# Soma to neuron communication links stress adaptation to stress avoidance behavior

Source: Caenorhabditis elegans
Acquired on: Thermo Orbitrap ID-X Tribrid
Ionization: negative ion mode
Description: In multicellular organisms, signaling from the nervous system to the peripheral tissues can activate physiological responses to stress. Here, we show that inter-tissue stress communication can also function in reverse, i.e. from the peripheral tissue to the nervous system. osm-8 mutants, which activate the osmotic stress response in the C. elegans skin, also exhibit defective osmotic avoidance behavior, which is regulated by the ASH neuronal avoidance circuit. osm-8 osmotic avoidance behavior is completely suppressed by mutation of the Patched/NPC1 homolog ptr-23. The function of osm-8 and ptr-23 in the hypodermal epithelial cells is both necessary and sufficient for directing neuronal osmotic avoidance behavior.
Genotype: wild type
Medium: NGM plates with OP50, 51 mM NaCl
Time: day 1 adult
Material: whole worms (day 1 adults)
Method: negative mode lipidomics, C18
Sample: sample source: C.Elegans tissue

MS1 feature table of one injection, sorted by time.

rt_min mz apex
18.71 957.738 7.3e4
18.71 325.202 6.1e4
18.73 776.638 4.1e5
18.73 810.682 2.9e5
18.73 814.584 2.7e5
18.73 948.895 2.4e5
18.73 748.606 2.4e5
18.73 677.620 1.9e5
18.73 740.641 1.9e5
18.73 765.479 1.2e5
18.73 782.687 9.3e4
18.73 413.218 8.4e4
18.73 722.630 8.2e4
18.73 315.109 7.9e4
18.73 798.681 7.5e4
18.73 371.280 6.3e4
18.76 680.619 3.4e5
18.76 721.598 2.4e5
18.76 889.737 1.1e5
18.76 271.082 9.3e4
18.76 719.465 9.2e4
18.76 489.234 8.9e4
18.76 549.292 8.4e4
18.76 309.280 7.2e4
18.76 295.228 7.2e4
18.76 503.250 6.6e4
18.76 515.286 6.1e4
18.76 334.159 5.8e4
18.76 441.322 5.6e4
18.79 759.478 3.1e5
18.79 797.650 1.7e5
18.79 519.244 5.5e4
18.81 651.557 5.6e5
18.81 1028.768 4.5e5
18.81 818.687 2.5e5
18.81 804.593 1.7e5
18.81 890.663 8.6e4
18.81 933.764 7.7e4
18.81 273.171 5.8e4
18.84 695.583 3.8e5
18.84 1002.752 2.1e5
18.84 840.648 1.2e5
18.84 852.648 8.7e4
18.84 1006.784 7.6e4
18.84 373.223 6.3e4
18.84 299.223 5.3e4
18.86 946.755 3.2e5
18.86 648.593 2.2e5
18.86 968.766 1.4e5
18.86 708.614 7.9e4
18.86 329.233 7.5e4
18.89 878.664 8.5e4
18.91 1031.785 6.2e4
18.94 945.739 1.3e5
18.96 301.217 8.1e4
18.96 413.181 6.8e4
18.99 714.617 4.6e5
18.99 711.625 3.7e5
18.99 838.622 3.5e5
18.99 313.078 1.5e5
18.99 684.606 1.0e5
18.99 377.218 8.2e4
18.99 385.259 6.5e4
19.02 828.648 2.8e5
19.02 691.588 2.0e5
19.04 1016.767 5.1e5
19.04 666.576 2.9e5
19.04 1004.766 1.1e5
19.04 285.171 1.1e5
19.04 298.247 1.0e5
19.04 519.281 9.2e4
19.04 461.203 8.0e4
19.04 451.218 7.2e4
19.04 429.249 6.9e4
19.04 261.134 6.8e4
19.04 461.275 6.8e4
19.04 481.229 5.7e4
19.04 452.177 5.3e4
19.07 636.627 4.3e5
19.07 672.606 2.6e5
19.07 709.599 2.2e5
19.07 630.583 2.0e5
19.07 796.612 1.6e5
19.07 682.635 1.5e5
19.07 778.653 1.4e5
19.07 389.218 9.4e4
19.07 929.744 7.7e4
19.07 299.006 7.3e4
19.07 533.260 5.8e4
19.09 655.588 5.3e5
19.09 811.703 4.8e5
19.09 884.454 3.0e5
19.09 959.755 2.2e5
19.09 933.739 1.2e5
19.09 1030.783 1.1e5
19.09 966.750 9.9e4
19.09 766.486 8.6e4
19.09 253.108 8.0e4
19.09 329.197 7.3e4
19.09 979.757 7.1e4
19.09 1020.798 5.7e4
19.12 922.400 3.1e5
19.12 994.782 1.8e5
19.12 1495.965 1.3e5
19.12 377.181 9.8e4
19.12 317.977 8.0e4
19.12 507.244 5.4e4
19.12 257.212 5.2e4
19.14 648.628 2.0e5
19.14 962.910 1.3e5
19.14 754.656 1.3e5
19.14 457.280 6.8e4
19.14 297.207 6.6e4
19.14 475.291 5.2e4
19.14 399.166 5.2e4
19.17 852.690 2.8e5
19.17 905.743 1.3e5
19.17 325.129 5.9e4
19.19 746.643 3.4e5
19.19 870.648 1.8e5
19.19 274.138 5.5e4
19.19 427.197 5.5e4
19.22 854.663 4.2e5
19.22 760.486 2.7e5
19.22 990.788 1.2e5
19.24 735.614 2.1e5
19.24 955.757 1.4e5
19.24 992.766 9.7e4
19.24 325.238 7.0e4
19.24 952.772 5.2e4
19.27 954.751 1.2e5
19.29 773.494 5.0e5
19.29 679.588 3.4e5
19.29 947.755 1.9e5
19.29 1008.796 1.4e5
19.29 313.078 1.4e5
19.29 1042.783 6.9e4
19.29 623.573 5.2e4
19.32 982.781 1.6e5
19.32 941.743 9.4e4
19.32 1019.786 5.3e4
19.32 985.769 5.2e4
19.35 966.788 1.1e5
19.35 992.804 8.6e4
19.35 903.729 6.8e4
19.37 728.632 4.2e5
19.37 834.680 3.2e5
19.37 814.692 3.0e5
19.37 961.771 1.4e5
19.37 783.635 7.1e4
19.37 318.164 6.3e4
19.37 768.671 5.3e4
19.40 297.243 4.2e5
19.40 1006.783 3.8e5
19.40 931.760 3.0e5
19.40 980.767 2.4e5
19.40 319.140 9.5e4
19.40 311.223 8.9e4
19.40 327.218 6.9e4
19.40 369.155 6.7e4
19.40 341.269 6.2e4
19.40 979.759 6.0e4
19.40 270.252 5.6e4
19.40 355.212 5.3e4
19.42 969.774 1.7e5
19.42 868.679 1.5e5
19.42 255.087 1.2e5
19.42 299.259 6.9e4
19.45 271.191 1.2e5
19.45 389.291 9.9e4
19.45 257.176 6.9e4
19.45 942.748 6.6e4
19.45 313.202 5.6e4
19.47 978.788 1.7e5
19.47 650.644 1.0e5
19.47 713.641 1.0e5
19.47 355.176 8.3e4
19.47 341.233 7.9e4
19.47 956.763 7.6e4
19.47 339.145 6.3e4
19.47 644.598 5.7e4
19.50 1030.783 5.5e5
19.50 680.655 1.9e5
19.50 1497.980 1.1e5
19.50 271.082 5.3e4
19.52 842.663 4.0e5
19.52 725.641 3.6e5
19.52 662.642 1.5e5
19.52 311.295 1.0e5
19.52 917.744 8.4e4
19.52 471.223 6.6e4
19.52 949.767 6.3e4
19.52 710.631 5.9e4
19.52 419.265 5.5e4
19.52 471.260 5.2e4
19.55 787.677 5.1e5
19.55 760.659 2.8e5
19.55 761.493 2.0e5
19.55 973.770 1.7e5
19.55 313.078 1.6e5
19.55 417.249 8.7e4
19.55 953.744 7.7e4
19.57 945.775 2.8e5
19.57 272.122 5.3e4
19.60 679.588 2.1e5
19.60 980.803 1.4e5
19.60 325.166 1.1e5
19.60 929.744 1.1e5
19.60 920.763 8.7e4
19.60 381.337 8.4e4
19.62 966.788 5.3e5
19.62 723.614 3.2e5
19.62 992.804 3.1e5
19.62 957.775 1.8e5
19.65 774.501 1.6e5
19.65 693.603 8.3e4
19.65 283.256 6.2e4
19.67 994.783 4.0e5
19.67 968.766 2.0e5
19.67 987.786 1.7e5
19.67 1022.812 1.0e5
19.70 967.759 1.1e5
19.70 905.744 1.0e5
19.70 583.513 6.2e4
19.70 297.171 5.3e4
19.73 798.718 3.7e5
19.73 493.499 2.3e5
19.73 365.267 1.8e5
19.73 346.260 1.5e5
19.73 976.790 8.6e4
19.73 972.794 7.8e4
19.73 299.202 6.8e4
19.75 968.804 2.5e5
19.75 933.776 2.2e5
19.75 943.759 1.9e5
19.75 994.818 1.6e5
19.75 290.969 1.6e5
19.75 313.078 1.5e5
19.75 466.310 1.1e5
19.75 1044.799 1.0e5
19.75 907.760 7.7e4
19.75 257.240 7.1e4
19.78 1014.788 5.3e5
19.78 737.630 2.4e5
19.78 1020.798 1.5e5
19.78 369.283 1.3e5
19.78 255.160 7.1e4
19.78 946.676 6.8e4
19.78 658.614 5.8e4
19.80 766.692 4.1e5
19.80 912.485 3.5e5
19.80 950.431 2.2e5
19.80 341.966 7.6e4
19.80 260.122 7.5e4
19.80 353.197 6.7e4
19.80 782.687 5.2e4
19.83 982.783 4.6e5
19.83 975.786 1.5e5
19.83 919.760 1.4e5
19.83 468.281 7.1e4
19.85 277.181 1.1e5
19.85 980.804 1.0e5
19.85 971.790 1.0e5
19.85 870.694 1.0e5
19.88 417.322 1.5e5
19.88 957.775 1.5e5
19.88 989.801 1.0e5
19.90 465.307 4.1e5
19.90 931.760 1.6e5
19.90 1016.803 1.3e5
19.90 463.328 1.1e5
19.90 467.303 6.2e4
19.90 283.275 5.6e4
19.90 922.779 5.5e4
19.90 463.345 5.4e4
19.93 996.798 3.5e5
19.93 959.790 3.5e5
19.93 1006.819 1.0e5
19.93 385.314 8.6e4
19.93 369.301 8.0e4
19.95 798.718 4.8e5
19.95 972.692 1.8e5
19.95 283.256 7.8e4
19.95 982.817 5.4e4
19.98 283.273 6.9e4
19.98 978.787 6.4e4
19.98 967.759 6.1e4
19.98 391.315 5.6e4
19.98 903.728 5.2e4
20.00 537.347 1.1e5
20.00 1034.814 8.1e4
20.00 1001.801 6.2e4
20.03 768.708 3.8e5
20.03 285.271 1.4e5
20.03 297.280 1.1e5
20.03 1008.833 9.1e4
20.03 865.713 7.0e4
20.03 905.721 5.9e4
20.06 947.791 3.1e5
20.06 973.806 2.2e5
20.06 891.729 1.2e5
20.06 985.805 6.7e4
20.08 1022.815 2.6e5
20.08 986.708 1.3e5
20.08 750.697 7.0e4
20.08 921.775 6.7e4
20.08 867.707 5.6e4
20.08 966.788 5.5e4
20.13 391.306 7.5e4
20.13 1003.816 6.7e4
20.13 521.530 6.6e4
20.13 829.692 6.5e4
20.13 995.790 6.3e4
20.13 948.693 6.2e4
20.16 992.804 3.4e5
20.16 507.514 1.6e5
20.16 782.724 1.4e5
20.16 775.612 1.4e5
20.16 311.186 1.2e5
20.16 996.833 1.1e5
20.16 751.645 8.4e4
20.16 879.729 7.9e4
20.16 701.594 6.8e4
20.16 314.010 6.4e4
20.16 943.761 5.7e4
20.18 961.806 1.9e5
20.18 971.790 1.4e5
20.18 935.790 1.2e5
20.18 955.760 1.0e5
20.18 881.722 6.4e4
20.21 1010.814 2.5e5
20.21 974.708 7.2e4
20.23 1018.819 1.2e5
20.23 893.720 8.3e4
20.23 962.708 5.8e4
20.23 843.707 5.8e4
20.26 994.819 3.1e5
20.26 980.803 2.1e5
20.26 258.023 6.7e4
20.26 1036.830 6.6e4
20.28 969.775 1.3e5
20.28 987.822 1.1e5
20.28 263.950 9.4e4
20.28 391.288 7.6e4
20.31 905.744 1.6e5
20.31 1006.819 8.5e4
20.33 982.817 8.1e4
20.33 931.760 5.7e4
20.36 950.708 5.9e4
20.39 975.822 1.7e5
20.39 1008.834 1.5e5
20.39 919.760 9.5e4
20.41 893.744 8.1e4
20.46 831.707 5.7e4
20.48 996.833 3.5e5
20.48 950.814 5.4e4
20.50 263.940 7.7e4
20.50 907.760 5.8e4
20.56 1008.834 8.6e4
20.56 935.733 6.1e4
20.58 387.026 7.5e4
20.58 909.506 6.3e4
20.60 933.775 6.3e4
20.62 949.749 1.7e5
20.66 975.764 7.7e4
20.68 932.828 1.0e5
20.69 963.764 1.1e5
20.71 937.746 6.8e4
20.73 937.772 1.3e5
20.77 951.764 9.1e4
20.82 913.749 6.8e4
20.86 977.780 7.6e4
20.89 927.765 8.8e4
20.95 287.990 7.1e4
20.99 901.749 8.5e4
21.00 965.802 1.3e5
21.01 915.764 1.1e5
21.05 941.780 5.2e4
21.06 962.594 1.9e5
21.08 930.783 6.5e4
21.10 955.795 5.3e4
21.10 903.764 5.2e4
21.14 917.780 7.2e4
21.18 929.780 1.0e5
21.19 993.833 1.1e5
21.23 943.795 1.3e5
21.25 990.626 8.7e4
21.26 957.811 8.9e4
21.28 931.796 7.6e4
21.32 945.811 6.2e4
21.35 1021.864 7.5e4
21.36 287.990 1.2e5
21.39 971.827 1.3e5
21.41 1018.657 8.1e4
21.45 959.827 6.8e4
21.47 287.985 5.7e4
21.47 288.004 5.5e4
21.55 350.010 2.0e5
21.55 432.953 9.7e4
21.55 305.987 7.3e4
